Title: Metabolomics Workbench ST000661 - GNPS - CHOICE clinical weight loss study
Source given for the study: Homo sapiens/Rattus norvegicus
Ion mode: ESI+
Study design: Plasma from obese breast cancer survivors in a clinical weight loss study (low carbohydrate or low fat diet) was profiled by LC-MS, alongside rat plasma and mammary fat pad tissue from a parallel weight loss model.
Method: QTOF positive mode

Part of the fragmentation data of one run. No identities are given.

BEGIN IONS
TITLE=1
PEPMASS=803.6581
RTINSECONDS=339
184.074 3
219.175 100
220.178 79
221.181 20
620.471 8
730.469 3
744.460 9
786.533 30
END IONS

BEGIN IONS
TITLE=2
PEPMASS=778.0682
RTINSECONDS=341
184.073 71
185.073 10
595.472 12
595.481 24
719.465 100
756.527 21
756.545 10
757.564 21
757.586 21
758.560 31
758.591 27
END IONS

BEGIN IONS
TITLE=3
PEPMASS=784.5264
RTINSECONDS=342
184.073 34
185.076 5
186.077 5
219.174 100
502.342 3
643.463 10
741.444 4
782.549 5
END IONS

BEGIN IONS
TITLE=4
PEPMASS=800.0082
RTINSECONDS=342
124.994 24
184.073 100
184.090 19
219.175 32
502.331 16
END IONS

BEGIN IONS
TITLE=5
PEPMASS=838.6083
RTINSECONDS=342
184.073 15
219.173 8
578.522 12
780.551 100
838.607 13
END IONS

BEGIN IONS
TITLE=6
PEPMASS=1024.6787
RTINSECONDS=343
184.074 9
520.509 6
780.572 5
830.570 100
1006.664 12
1024.681 12
END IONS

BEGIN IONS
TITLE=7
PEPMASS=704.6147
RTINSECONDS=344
184.074 100
185.076 18
END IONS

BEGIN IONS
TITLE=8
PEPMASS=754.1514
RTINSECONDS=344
184.072 100
476.300 12
543.489 4
END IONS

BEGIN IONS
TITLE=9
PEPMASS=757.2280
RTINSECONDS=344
125.000 5
184.073 100
185.075 5
END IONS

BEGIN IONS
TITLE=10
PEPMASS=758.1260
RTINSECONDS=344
125.001 4
184.073 100
185.076 18
756.556 4
END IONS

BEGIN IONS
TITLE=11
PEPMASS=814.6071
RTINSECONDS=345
184.073 18
631.477 3
755.459 3
756.553 100
814.603 17
END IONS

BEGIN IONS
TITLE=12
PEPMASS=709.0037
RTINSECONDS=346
125.000 26
166.059 5
184.073 100
184.855 11
185.077 5
186.077 3
187.080 5
264.265 5
502.503 7
703.564 11
END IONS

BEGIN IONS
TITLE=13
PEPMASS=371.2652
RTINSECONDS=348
134.977 5
195.029 16
264.267 19
371.264 100
END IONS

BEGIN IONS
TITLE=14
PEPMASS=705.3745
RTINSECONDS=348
125.000 6
184.073 100
185.076 28
186.077 5
686.566 3
END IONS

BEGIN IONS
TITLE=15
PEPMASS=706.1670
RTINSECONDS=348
124.999 7
184.074 100
185.076 31
186.077 15
687.569 5
703.392 3
END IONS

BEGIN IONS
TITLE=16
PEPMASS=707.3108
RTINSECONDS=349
184.073 100
185.076 38
185.095 6
186.076 30
187.079 7
704.539 6
END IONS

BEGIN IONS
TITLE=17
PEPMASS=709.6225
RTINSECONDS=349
184.073 13
185.081 11
186.077 7
187.078 8
496.507 18
496.536 5
502.498 4
526.513 60
650.507 100
END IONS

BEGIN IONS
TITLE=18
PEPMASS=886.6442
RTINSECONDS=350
125.001 3
184.074 39
703.577 19
756.551 2
804.548 11
804.597 2
886.638 100
END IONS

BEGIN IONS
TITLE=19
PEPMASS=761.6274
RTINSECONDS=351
125.000 3
184.073 100
185.078 7
186.078 5
703.576 97
743.611 5
744.535 10
END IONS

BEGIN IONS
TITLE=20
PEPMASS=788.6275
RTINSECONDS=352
125.000 1
184.073 27
599.502 1
647.502 18
729.499 1
770.617 1
782.570 4
788.626 100
END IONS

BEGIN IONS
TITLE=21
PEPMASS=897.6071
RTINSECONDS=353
184.073 29
703.577 100
897.602 13
END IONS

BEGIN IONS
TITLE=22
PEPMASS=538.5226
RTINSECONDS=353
264.270 74
264.298 3
282.282 6
490.494 11
502.491 13
502.518 6
520.506 100
538.526 4
END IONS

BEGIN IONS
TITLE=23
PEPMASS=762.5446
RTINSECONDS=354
184.073 16
621.488 100
703.482 6
704.594 6
762.547 86
END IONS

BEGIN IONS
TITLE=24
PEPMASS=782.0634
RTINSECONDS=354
125.001 3
184.074 100
185.077 9
502.335 4
780.108 4
780.548 4
782.055 3
END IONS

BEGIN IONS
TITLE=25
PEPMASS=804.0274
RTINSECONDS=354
86.102 4
184.072 59
502.320 31
621.516 16
744.549 9
745.487 34
745.562 100
782.557 9
783.552 9
END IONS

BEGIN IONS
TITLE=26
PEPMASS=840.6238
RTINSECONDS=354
184.074 14
782.571 100
840.622 22
END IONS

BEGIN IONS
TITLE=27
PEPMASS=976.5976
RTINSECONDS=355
184.073 10
782.569 100
976.599 21
END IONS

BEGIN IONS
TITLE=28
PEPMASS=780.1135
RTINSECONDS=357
125.002 10
146.982 16
184.073 100
478.326 9
528.509 10
546.300 9
561.499 24
583.475 9
596.472 41
621.540 10
720.464 30
721.459 10
733.425 19
754.540 24
755.521 11
759.872 28
768.193 11
775.567 29
END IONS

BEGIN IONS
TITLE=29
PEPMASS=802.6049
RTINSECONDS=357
184.075 24
502.330 4
619.469 22
743.466 19
744.551 100
800.013 4
END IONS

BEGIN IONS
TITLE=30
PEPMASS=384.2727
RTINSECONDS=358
82.075 3
86.100 3
104.115 2
118.921 5
135.924 3
136.932 6
162.947 32
184.075 7
222.018 8
240.030 2
253.161 3
262.253 19
264.269 5
322.237 3
345.730 3
375.268 30
381.195 3
384.273 100
END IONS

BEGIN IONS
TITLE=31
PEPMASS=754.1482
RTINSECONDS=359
528.524 40
549.492 43
569.503 41
570.512 85
571.475 30
592.384 27
597.508 54
598.508 60
599.499 79
693.493 25
694.501 72
694.539 42
695.467 100
732.509 27
751.565 27
751.575 47
751.651 27
752.570 80
END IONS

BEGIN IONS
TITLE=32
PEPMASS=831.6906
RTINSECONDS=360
184.073 100
185.076 13
599.525 4
621.491 40
648.495 4
648.530 6
745.472 4
754.534 4
771.492 14
772.443 4
772.478 6
772.505 12
772.581 4
773.568 6
804.537 4
828.913 6
831.693 93
END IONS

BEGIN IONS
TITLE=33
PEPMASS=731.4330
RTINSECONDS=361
124.998 6
184.073 100
185.076 24
186.078 10
712.591 4
END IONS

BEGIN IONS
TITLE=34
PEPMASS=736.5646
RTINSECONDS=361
184.074 13
185.077 5
185.094 1
186.078 7
187.080 3
736.562 100
END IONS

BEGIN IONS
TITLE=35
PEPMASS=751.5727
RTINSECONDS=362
476.321 2
478.323 2
478.354 2
568.504 28
568.539 1
692.498 31
692.553 1
751.566 100
END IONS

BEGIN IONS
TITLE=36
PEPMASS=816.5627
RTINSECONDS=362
184.073 100
185.081 4
603.531 24
630.540 23
633.494 5
758.546 6
804.538 12
806.577 26
807.575 81
808.556 9
808.577 29
808.604 9
809.567 24
END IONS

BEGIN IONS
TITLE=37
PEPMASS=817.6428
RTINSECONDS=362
86.102 3
184.073 71
184.095 9
185.075 5
198.089 3
550.335 27
604.545 4
628.545 18
645.497 5
746.572 17
746.618 7
806.564 72
806.608 15
808.571 3
809.564 10
809.594 8
810.561 8
817.642 100
END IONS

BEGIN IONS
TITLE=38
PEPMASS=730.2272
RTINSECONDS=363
125.002 5
184.074 100
END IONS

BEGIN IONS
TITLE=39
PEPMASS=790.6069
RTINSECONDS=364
184.074 57
185.077 7
649.516 52
732.556 100
END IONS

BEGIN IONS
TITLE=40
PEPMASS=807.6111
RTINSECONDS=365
86.099 4
125.001 10
184.074 100
184.856 5
185.076 37
805.016 17
END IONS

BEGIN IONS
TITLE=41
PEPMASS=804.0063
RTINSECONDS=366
125.003 8
184.075 100
185.078 33
782.580 15
783.571 12
END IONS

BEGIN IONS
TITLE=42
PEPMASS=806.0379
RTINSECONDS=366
125.001 5
184.075 100
803.972 3
804.031 3
END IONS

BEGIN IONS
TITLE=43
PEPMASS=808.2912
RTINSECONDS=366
125.002 6
184.075 100
185.077 17
805.007 4
806.562 3
END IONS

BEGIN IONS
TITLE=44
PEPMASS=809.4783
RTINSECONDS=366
125.001 4
184.074 100
185.077 23
186.079 11
807.008 3
END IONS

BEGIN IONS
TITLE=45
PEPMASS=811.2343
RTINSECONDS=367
125.001 6
184.074 100
185.077 33
186.078 19
793.567 4
808.015 7
808.049 4
809.582 4
END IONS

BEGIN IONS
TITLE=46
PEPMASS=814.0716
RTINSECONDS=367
72.086 7
125.009 19
184.075 86
185.073 8
313.271 10
478.324 58
478.345 6
479.331 49
526.325 100
550.328 42
551.330 40
599.495 34
599.513 14
599.539 7
600.507 46
685.430 37
685.928 96
795.651 24
END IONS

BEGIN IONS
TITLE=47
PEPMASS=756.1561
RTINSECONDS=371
125.013 5
184.074 100
END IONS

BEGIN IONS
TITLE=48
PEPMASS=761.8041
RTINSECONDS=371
125.001 4
184.074 100
185.077 46
186.078 35
187.081 5
759.167 7
END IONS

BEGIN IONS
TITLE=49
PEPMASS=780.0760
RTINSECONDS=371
125.003 6
184.074 100
185.078 24
478.322 9
758.576 87
758.618 6
759.572 93
759.611 7
760.576 47
760.621 11
END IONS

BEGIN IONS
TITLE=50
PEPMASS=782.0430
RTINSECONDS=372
125.001 4
184.074 100
722.476 6
780.092 3
END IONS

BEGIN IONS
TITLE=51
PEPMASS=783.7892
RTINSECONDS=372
86.099 3
125.001 8
184.074 100
185.077 36
781.089 12
END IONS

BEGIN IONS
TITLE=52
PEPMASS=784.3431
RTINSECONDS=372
125.000 6
184.074 100
185.077 22
186.077 5
END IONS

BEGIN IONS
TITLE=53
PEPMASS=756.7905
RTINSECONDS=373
184.073 100
185.077 9
END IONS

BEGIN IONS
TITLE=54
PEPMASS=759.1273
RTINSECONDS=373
86.099 4
125.001 9
184.074 100
756.164 5
END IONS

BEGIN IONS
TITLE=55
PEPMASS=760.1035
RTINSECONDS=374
125.001 6
184.074 100
185.077 19
757.159 4
END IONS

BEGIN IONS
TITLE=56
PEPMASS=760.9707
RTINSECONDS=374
125.001 5
184.074 100
185.077 31
186.078 13
758.167 4
END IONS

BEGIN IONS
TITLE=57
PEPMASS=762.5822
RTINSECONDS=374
125.001 1
184.074 16
185.077 7
186.079 7
187.081 2
762.581 100
END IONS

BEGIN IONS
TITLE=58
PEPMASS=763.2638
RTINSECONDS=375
124.998 4
184.074 100
185.077 63
186.079 62
187.081 21
188.103 6
623.454 4
623.507 41
760.573 13
END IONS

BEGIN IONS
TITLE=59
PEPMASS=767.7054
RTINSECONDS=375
184.073 14
623.504 7
624.510 17
625.514 16
626.514 100
758.570 23
759.574 21
END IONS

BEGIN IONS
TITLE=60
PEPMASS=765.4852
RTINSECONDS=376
623.502 11
624.506 100
END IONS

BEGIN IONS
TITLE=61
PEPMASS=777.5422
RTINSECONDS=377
162.946 1
184.074 5
478.326 12
502.279 1
502.335 19
502.363 1
504.346 2
575.486 6
575.507 6
575.534 1
624.499 2
636.510 2
649.426 5
650.443 2
664.270 2
772.509 2
775.095 5
777.547 100
END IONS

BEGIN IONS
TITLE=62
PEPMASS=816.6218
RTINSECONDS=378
125.001 4
184.074 58
758.570 100
808.579 17
END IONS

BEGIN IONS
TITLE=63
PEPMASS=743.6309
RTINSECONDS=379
184.074 100
600.507 6
601.515 6
602.514 28
741.245 3
END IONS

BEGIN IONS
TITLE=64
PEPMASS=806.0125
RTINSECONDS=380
125.001 3
184.074 100
185.078 7
504.348 10
601.515 5
622.489 20
623.497 13
650.510 6
746.472 21
746.570 6
747.493 31
747.571 24
780.549 6
784.591 34
785.587 49
785.635 5
786.600 13
787.594 4
END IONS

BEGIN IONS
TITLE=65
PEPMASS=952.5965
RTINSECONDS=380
184.074 12
758.572 100
952.599 19
END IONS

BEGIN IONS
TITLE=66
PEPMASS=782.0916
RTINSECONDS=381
124.999 4
184.074 100
598.492 6
599.506 4
722.472 7
782.080 12
END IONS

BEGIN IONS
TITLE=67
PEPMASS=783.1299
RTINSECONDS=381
125.000 6
184.074 100
780.097 3
END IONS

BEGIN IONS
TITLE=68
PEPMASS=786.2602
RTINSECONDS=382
125.001 6
184.074 100
185.077 15
784.582 11
END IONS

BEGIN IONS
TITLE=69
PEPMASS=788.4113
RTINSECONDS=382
125.001 5
184.074 100
185.078 44
186.078 38
187.081 10
784.614 4
785.581 3
END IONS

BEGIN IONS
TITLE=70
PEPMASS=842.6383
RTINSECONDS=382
184.075 23
784.585 100
842.629 19
END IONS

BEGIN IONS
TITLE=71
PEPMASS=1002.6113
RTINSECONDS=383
184.074 18
806.008 11
808.587 100
1002.614 6
END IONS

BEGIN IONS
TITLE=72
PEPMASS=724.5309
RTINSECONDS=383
67.058 2
243.211 9
290.286 5
335.258 3
335.277 10
337.268 16
337.276 44
388.263 30
388.289 6
583.507 73
724.522 100
END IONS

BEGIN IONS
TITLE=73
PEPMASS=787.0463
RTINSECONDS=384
125.000 5
184.074 100
185.077 28
186.078 11
784.099 4
END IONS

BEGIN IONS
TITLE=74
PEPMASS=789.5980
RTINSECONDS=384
125.001 2
184.074 14
185.078 6
185.099 1
186.078 11
187.081 7
188.111 1
786.091 2
787.108 2
789.599 100
END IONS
